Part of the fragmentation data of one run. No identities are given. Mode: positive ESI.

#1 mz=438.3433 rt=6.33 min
m/z        Abundance
---------------------
227.202    100
228.204    17
421.317    14
422.319    3
438.344    3

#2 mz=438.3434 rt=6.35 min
m/z        Abundance
---------------------
227.202    100
228.205    14
421.318    12
438.341    4
422.320    3
133.086    2

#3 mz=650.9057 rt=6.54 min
m/z        Abundance
---------------------
650.907    100
648.924    65
648.425    47
133.087    45
325.278    41
89.059     30
591.320    21
647.395    21
177.116    20
291.230    18
85.104     17
531.297    17
320.193    14
648.727    13
649.354    13
80.059     13
131.084    12
121.063    12

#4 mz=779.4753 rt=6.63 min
m/z        Abundance
---------------------
779.476    100
227.201    12
775.529    8
777.488    6
133.087    6
776.495    5
325.273    4
228.206    4
177.114    3
89.062     3
723.380    2
480.267    2
663.372    2
585.324    2
187.147    2
776.959    2
173.134    2
229.210    2

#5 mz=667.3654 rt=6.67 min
m/z        Abundance
---------------------
667.367    100
227.201    61
665.389    17
607.345    17
325.277    15
487.306    14
547.329    11
89.062     7
605.363    7
427.280    7
608.346    6
133.087    5
255.232    5
326.282    4
161.081    4
228.202    4
488.305    4
359.289    4

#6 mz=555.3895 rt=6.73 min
m/z        Abundance
---------------------
227.201    100
228.206    16
555.391    15
255.233    13
553.297    11
133.087    6
256.238    5
89.059     4
229.212    4
231.215    3
509.365    3
493.272    3
257.239    2
552.864    2

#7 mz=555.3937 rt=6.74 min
m/z        Abundance
---------------------
227.202    100
228.205    16
555.391    16
255.235    12
553.323    8
89.061     4
509.366    4
133.087    2
177.111    2
553.873    2

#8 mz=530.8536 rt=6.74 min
m/z        Abundance
---------------------
255.232    100
529.300    86
89.061     16
457.281    15
256.235    14
177.110    14
530.856    12
133.086    11
458.282    8
231.215    6
528.331    6
522.346    5
303.107    5
144.078    4
219.134    3
333.189    3
417.246    3
496.320    3

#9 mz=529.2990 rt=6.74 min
m/z        Abundance
---------------------
529.301    100
255.233    74
457.280    22
89.062     18
256.238    12
522.354    7
177.114    7
458.272    6
377.213    6
188.106    6
303.105    6
133.083    5
231.211    5
520.379    5
522.850    4
275.115    4
211.203    4
513.348    4

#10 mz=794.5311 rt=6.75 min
m/z        Abundance
---------------------
794.521    100
291.230    23
247.208    17
791.498    11
89.061     10
205.109    10
133.085    9
227.204    9
748.476    9
87.045     7
790.521    7
127.148    6
177.111    5
717.562    5
753.473    5
756.540    5
551.317    5
375.198    5

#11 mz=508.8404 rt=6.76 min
m/z        Abundance
---------------------
255.233    100
227.201    81
256.238    20
89.061     15
133.087    12
228.204    11
177.113    10
507.293    10
500.324    6
465.342    5
506.320    4
276.159    3
232.128    3
211.204    3
500.827    2
254.142    2
497.849    2
257.236    2

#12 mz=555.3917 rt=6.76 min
m/z        Abundance
---------------------
227.202    100
555.395    12
228.206    11
255.234    10
133.087    5
509.365    4
553.294    3
89.058     3
553.325    3
257.228    2

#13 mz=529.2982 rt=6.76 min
m/z        Abundance
---------------------
529.299    100
255.233    66
256.232    15
457.284    11
133.085    8
522.345    7
89.059     6
522.852    5
177.110    4
155.103    3
526.430    3
95.086     3
526.332    3
527.340    3
458.268    3
255.182    3
210.116    2
221.133    2

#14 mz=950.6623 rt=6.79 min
m/z        Abundance
---------------------
255.233    100
950.663    43
256.236    20
133.087    12
89.060     5
177.114    4
257.238    4
299.263    3
87.045     3
117.092    2

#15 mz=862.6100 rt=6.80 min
m/z        Abundance
---------------------
255.233    100
862.610    59
256.237    18
133.087    9
89.060     5
177.113    4
845.583    4

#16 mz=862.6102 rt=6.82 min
m/z        Abundance
---------------------
255.233    100
862.611    53
256.237    17
133.087    8
89.060     7
177.113    3
845.578    3
257.237    2

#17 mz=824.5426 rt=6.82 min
m/z        Abundance
---------------------
824.543    100
255.232    3
256.237    3
820.589    2
595.332    2
821.592    2

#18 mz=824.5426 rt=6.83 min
m/z        Abundance
---------------------
824.543    100
255.233    4
595.332    3
256.236    3
820.587    3
821.589    1

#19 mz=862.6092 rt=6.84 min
m/z        Abundance
---------------------
255.233    100
862.609    55
256.236    17
133.087    11
89.060     5
177.113    4
845.582    3

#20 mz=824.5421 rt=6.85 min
m/z        Abundance
---------------------
824.542    100
255.233    4
256.235    3
820.591    3
595.327    3
821.588    2

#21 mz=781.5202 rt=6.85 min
m/z        Abundance
---------------------
779.513    100
781.519    10

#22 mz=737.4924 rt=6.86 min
m/z        Abundance
---------------------
735.487    100
737.493    10

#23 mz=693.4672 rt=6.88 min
m/z        Abundance
---------------------
691.461    100
693.467    10

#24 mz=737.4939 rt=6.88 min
m/z        Abundance
---------------------
735.487    100
737.494    11

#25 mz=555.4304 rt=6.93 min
m/z        Abundance
---------------------
255.233    100
256.236    17
537.400    15
555.429    7
538.403    5
89.061     3
133.087    3

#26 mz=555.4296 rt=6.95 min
m/z        Abundance
---------------------
255.233    100
537.400    18
256.236    18
555.431    8
538.403    5
133.086    3
89.061     2

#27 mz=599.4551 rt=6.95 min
m/z        Abundance
---------------------
255.233    100
256.236    16
581.425    13
599.455    12
582.430    5
133.087    4
89.060     3
257.238    3

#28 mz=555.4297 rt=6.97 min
m/z        Abundance
---------------------
255.233    100
256.237    19
537.400    15
555.428    7
538.403    5
133.086    4
89.060     3

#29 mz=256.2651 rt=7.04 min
m/z        Abundance
---------------------
256.265    100
88.077     3
86.064     2
87.043     1
191.172    1
221.961    1
187.089    1
237.231    1
85.101     1
239.154    1
133.103    1
200.989    1
102.090    1
123.115    1

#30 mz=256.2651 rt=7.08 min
m/z        Abundance
---------------------
256.266    100
214.249    4
186.179    4
88.076     3
116.107    3
253.875    3
198.907    2
84.087     2
201.204    2

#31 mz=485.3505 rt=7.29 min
m/z        Abundance
---------------------
485.346    100
89.063     12
215.146    10
177.169    10
483.342    10
165.085    9
441.246    9
229.199    9
437.905    8
461.695    8
483.308    8
365.702    7
149.134    7
425.241    7
225.161    6
296.166    6
443.385    5
446.981    5

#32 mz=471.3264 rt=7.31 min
m/z        Abundance
---------------------
471.328    100
469.303    15
469.267    14
117.092    12
121.102    12
197.130    11
187.041    10
97.103     9
377.021    9
109.100    9
338.263    9
339.241    8
352.209    8
367.234    8
394.183    8
208.094    8
303.130    8
345.212    8

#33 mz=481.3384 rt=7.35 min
m/z        Abundance
---------------------
283.264    100
284.268    27
89.060     26
133.087    23
479.335    11
177.113    11
239.237    6
221.141    5
87.044     5
285.267    4
124.080    4
109.099    4
134.090    3
155.100    3
107.072    3
131.069    3
283.185    3
199.122    2

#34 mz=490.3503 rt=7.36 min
m/z        Abundance
---------------------
283.265    100
284.269    25
89.060     12
133.085    11
488.295    10
488.803    8
177.115    7
171.139    4
188.108    4
362.226    4
285.273    4
144.079    3
255.235    3
93.073     3
239.235    3
166.088    3
487.310    2
175.101    2

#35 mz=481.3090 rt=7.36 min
m/z        Abundance
---------------------
481.309    100
283.265    83
133.087    21
89.061     20
284.267    17
177.112    13
239.239    4
221.139    3
285.271    3
199.127    2
95.085     2
85.102     2
188.104    2
131.070    2
479.330    2

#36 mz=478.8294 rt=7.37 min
m/z        Abundance
---------------------
283.264    100
133.087    23
284.268    18
89.061     17
177.113    11
221.140    4
239.242    3
97.103     3
124.085    3
470.318    2
166.091    2

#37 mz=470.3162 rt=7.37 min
m/z        Abundance
---------------------
283.263    100
284.268    18
89.061     10
239.236    7
285.272    5
177.115    5
397.254    5
333.192    4
188.108    4
468.302    4
95.087     3
199.139    3
135.115    3
221.138    3
371.333    3
239.209    3
133.088    3
240.223    3

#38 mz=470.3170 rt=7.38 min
m/z        Abundance
---------------------
283.265    100
284.268    23
133.085    13
89.060     9
239.240    5
188.108    4
329.233    3
470.317    3
144.079    3
377.211    3
134.087    2
351.211    2
468.370    2
85.101     2
95.086     2

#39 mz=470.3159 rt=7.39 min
m/z        Abundance
---------------------
283.264    100
284.267    14
133.088    12
470.322    12
89.060     9
95.087     7
239.237    6
166.093    4
188.104    4
85.101     4
177.118    3
109.101    3
81.070     3
351.200    3
144.077    2
351.224    2
137.134    2

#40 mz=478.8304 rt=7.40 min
m/z        Abundance
---------------------
283.264    100
284.268    16
133.087    14
255.236    12
239.239    12
89.061     7
155.100    6
470.820    5
177.116    5
188.102    4
256.237    4
453.249    3
134.087    3
81.069     3
109.050    2
109.097    2
275.127    2
309.183    2

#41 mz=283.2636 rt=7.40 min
m/z        Abundance
---------------------
283.266    100
247.226    11
281.296    10
175.148    10
167.141    9
240.268    9
159.082    6

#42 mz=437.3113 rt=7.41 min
m/z        Abundance
---------------------
283.264    100
89.061     39
133.086    35
284.268    21
239.242    17
177.115    16
435.311    14
155.101    7
221.143    6
435.281    6
123.116    6
377.266    6
98.985     6
261.251    6
97.102     5
149.102    5
265.167    5
95.085     4

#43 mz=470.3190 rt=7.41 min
m/z        Abundance
---------------------
283.266    100
284.266    15
239.240    12
89.061     9
133.087    8
470.321    7
283.201    7
87.043     6
322.312    6
397.262    4
81.073     4
321.125    4
157.120    3
287.159    3
317.736    3
199.088    3
285.205    3
309.276    3

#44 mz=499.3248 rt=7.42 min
m/z        Abundance
---------------------
499.325    100
283.264    12
497.345    4
284.271    3
89.061     2
441.321    2
492.339    2
496.309    1
210.115    1
261.260    1
134.083    1
321.287    1
329.239    1
497.301    1
177.118    1
496.815    1
333.821    1
381.301    1

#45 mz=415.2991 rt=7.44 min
m/z        Abundance
---------------------
283.265    100
89.062     17
177.112    17
355.286    17
133.089    14
284.266    11
109.103    10
413.323    10
235.251    8
412.754    8
413.262    7
90.063     7
188.072    6
239.249    6
80.053     6
135.119    6
145.047    6
95.085     5

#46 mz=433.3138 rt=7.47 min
m/z        Abundance
---------------------
255.233    100
283.260    10
409.244    6
174.075    6
367.247    6
255.185    5
93.069     5
137.133    5
79.057     5
98.981     5
117.087    5
373.715    5
310.285    5
189.053    4
317.249    4
89.062     4
212.211    4
125.095    4

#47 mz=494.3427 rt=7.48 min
m/z        Abundance
---------------------
283.267    100
309.281    54
284.268    51
255.238    25
133.090    22
310.281    10
221.137    9
256.234    8
89.061     8
239.236    7
325.222    7
271.127    6
201.105    6
102.069    6
177.104    6
344.261    6
133.058    5
122.103    5

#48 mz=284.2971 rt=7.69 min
m/z        Abundance
---------------------
284.296    100
167.147    6
112.121    5
184.036    5
83.088     4
109.103    4
138.139    4
111.082    4
239.163    4
125.963    4
135.118    3
137.969    3
88.076     3
275.146    3
144.139    3
95.087     3
101.057    3
243.132    3

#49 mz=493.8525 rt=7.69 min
m/z        Abundance
---------------------
283.264    100
284.268    22
133.090    15
477.393    13
485.345    10
232.129    10
362.228    9
175.134    9
117.096    9
99.084     8
491.387    8
239.153    7
492.335    7
388.302    6
240.157    6
188.112    6
313.300    6
373.729    6

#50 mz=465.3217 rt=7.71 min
m/z        Abundance
---------------------
465.324    100
166.091    21
133.091    15
463.342    14
298.283    12
405.303    12
406.296    12
380.400    11
291.201    11
141.162    10
208.074    10
195.123    10
228.209    10
80.054     9
95.083     9
408.933    9
404.329    9
131.029    8

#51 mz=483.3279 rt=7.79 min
m/z        Abundance
---------------------
481.350    100
424.369    4

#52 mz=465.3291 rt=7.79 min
m/z        Abundance
---------------------
405.293    100
298.289    87
187.148    74
269.209    74
221.146    65
463.341    65
193.200    58
239.141    56
345.291    55
385.276    55
309.187    53
321.192    53
285.289    52
407.279    48
102.068    47
159.092    44
210.125    44
227.200    42

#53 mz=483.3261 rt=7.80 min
m/z        Abundance
---------------------
481.351    100
483.328    32
245.229    3
481.284    3
142.972    3
481.252    3
221.130    3
480.431    2
173.153    2

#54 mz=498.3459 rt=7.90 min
m/z        Abundance
---------------------
311.295    100
312.299    34
498.349    22
133.087    15
89.060     11
495.323    10
495.820    6
177.112    4
81.071     4
221.141    4
496.413    4
177.167    3
265.165    3
309.190    3
362.224    3
313.305    3
441.354    3
83.087     3

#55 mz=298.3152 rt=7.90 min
m/z        Abundance
---------------------
256.264    100
257.270    34
161.136    9
257.232    7
254.289    7
235.110    7
84.082     6
169.012    6
135.084    5
121.107    5
81.067     5
114.086    5

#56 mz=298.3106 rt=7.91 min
m/z        Abundance
---------------------
298.313    100
256.265    87
256.237    8
257.266    6
84.082     5
261.222    4
257.246    4
81.068     4
102.088    4
168.990    4
172.123    4

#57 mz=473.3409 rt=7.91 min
m/z        Abundance
---------------------
311.295    100
312.299    64
133.088    41
89.060     24
471.321    20
171.139    18
283.263    17
177.112    15
227.199    14
313.305    13
470.356    9
134.088    9
199.175    7
267.265    7
87.041     7
109.100    6
268.271    6
415.219    6

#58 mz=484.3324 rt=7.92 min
m/z        Abundance
---------------------
311.295    100
312.299    18
481.347    10
267.268    9
85.103     8
89.060     8
144.075    6
227.196    6
343.245    6
313.302    5
166.097    4
217.118    4
422.241    4
100.122    4
352.140    4
133.091    4
95.086     4
193.192    4

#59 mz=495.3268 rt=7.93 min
m/z        Abundance
---------------------
311.296    100
495.322    74
89.061     25
312.300    20
133.088    18
177.113    17
221.138    4
155.099    3
267.272    3
87.046     3
268.274    3
171.141    3
313.305    3
227.204    3
131.073    3
311.245    3
124.081    2
175.102    2

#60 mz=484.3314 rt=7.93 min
m/z        Abundance
---------------------
311.294    100
312.303    17
267.269    6
133.084    5
481.363    4
377.215    4
175.098    3
89.061     3
144.077    3
85.101     3
95.086     3
109.102    2
137.137    2
229.210    2
313.290    2

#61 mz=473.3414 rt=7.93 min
m/z        Abundance
---------------------
311.295    100
312.297    27
89.060     19
177.116    15
133.089    15
471.328    8
221.142    8
267.269    7
283.263    7
227.201    6
117.093    5
267.093    4
470.347    4
109.102    4
313.312    3
171.142    3
95.084     3
97.101     3

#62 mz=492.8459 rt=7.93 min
m/z        Abundance
---------------------
311.296    100
312.297    22
133.088    20
89.059     16
177.114    11
199.125    6
490.358    6
109.100    5
81.070     3
164.105    3
83.087     3
85.103     3
267.271    3
313.294    3
102.072    2
284.264    2
90.066     2
134.096    2

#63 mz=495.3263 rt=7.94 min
m/z        Abundance
---------------------
495.323    100
311.296    74
133.087    25
312.300    21
177.113    12
89.060     12
313.303    4
267.273    4
221.140    3
87.045     3
493.353    2
111.119    2
164.106    2
123.115    2
175.098    2
265.166    2

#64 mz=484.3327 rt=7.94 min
m/z        Abundance
---------------------
311.295    100
133.088    10
312.297    9
232.128    7
166.094    6
89.060     5
421.238    5
481.347    5
267.267    5
109.103    5
171.139    4
177.113    4
481.267    4
124.121    3
144.077    3
309.279    3
111.113    3
117.093    3

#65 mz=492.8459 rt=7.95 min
m/z        Abundance
---------------------
311.294    100
133.087    20
312.297    18
89.062     18
177.113    12
490.349    4
267.268    4
484.830    3
95.085     3
227.200    2
143.109    2
166.096    2
87.044     2
283.260    2
327.203    2
351.207    2
131.069    2
144.076    2

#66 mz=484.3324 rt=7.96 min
m/z        Abundance
---------------------
311.296    100
312.300    25
267.270    8
313.299    7
166.092    5
85.103     5
188.108    5
464.404    5
89.062     5
133.087    5
484.332    4
227.205    4
276.158    3
97.103     3
173.151    3
481.347    3
221.136    3
481.294    3

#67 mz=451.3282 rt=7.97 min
m/z        Abundance
---------------------
311.297    100
133.087    71
312.294    32
89.061     30
177.112    24
267.271    16
221.135    10
183.176    9
155.100    8
87.048     7
178.118    7
81.073     7
123.117    7
134.088    7
313.296    6
199.129    6
171.141    6
227.200    5

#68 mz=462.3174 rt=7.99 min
m/z        Abundance
---------------------
283.264    100
311.296    69
284.269    23
89.062     14
177.116    10
109.100    9
312.300    9
239.151    8
188.101    7
405.300    6
267.272    6
124.121    5
99.121     5
353.193    4
95.087     4
125.132    4
293.215    4
210.123    4

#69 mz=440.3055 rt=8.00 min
m/z        Abundance
---------------------
311.296    100
438.513    30
295.268    26
267.268    25
186.221    24
83.087     21
286.061    19
312.292    19
156.184    17
133.085    16
282.042    15
117.090    14
437.223    13
275.271    12
438.408    12
281.121    10

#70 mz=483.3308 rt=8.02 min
m/z        Abundance
---------------------
483.332    100
311.295    30
481.351    16
117.093    10
149.132    7
262.063    7
431.760    6
480.548    6
481.679    6
247.252    5
189.168    4
312.306    4
347.279    4
133.085    3
345.311    3
392.069    3
127.145    3
151.092    3

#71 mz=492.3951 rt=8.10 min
m/z        Abundance
---------------------
311.295    100
283.266    21
312.299    16
457.346    8
157.126    7
488.315    7
481.732    6
87.043     6
312.269    6
223.018    5
297.282    5
175.135    5
239.141    5
409.380    4
435.378    4
475.374    4
492.395    4
238.050    3

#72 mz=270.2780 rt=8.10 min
m/z        Abundance
---------------------
270.281    100
207.207    6
151.057    4
252.222    3

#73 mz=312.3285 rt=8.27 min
m/z        Abundance
---------------------
312.325    100
97.103     14
99.070     14
187.149    14
146.101    13
99.045     10
135.047    10
247.959    9
300.073    9
215.176    8
310.210    8
125.132    7
270.271    7
297.229    7
209.166    7
266.866    7
310.310    6
192.950    6

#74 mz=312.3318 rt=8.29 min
m/z        Abundance
---------------------
159.116    100
270.269    83
195.207    79
146.102    77
255.120    62
143.111    60
167.090    60
268.301    57
310.226    55
266.151    51
284.286    47
187.148    40
172.094    32
202.164    30
271.291    30

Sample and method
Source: Homo sapiens
MS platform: maXis
Preparation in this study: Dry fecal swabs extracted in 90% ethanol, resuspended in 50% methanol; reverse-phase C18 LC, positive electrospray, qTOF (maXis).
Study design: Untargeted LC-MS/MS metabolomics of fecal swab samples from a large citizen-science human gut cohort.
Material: feces
Extract: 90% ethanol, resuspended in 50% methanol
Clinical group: unhealthy (not otherwise specified)
Project: AmericanGut3K dataset
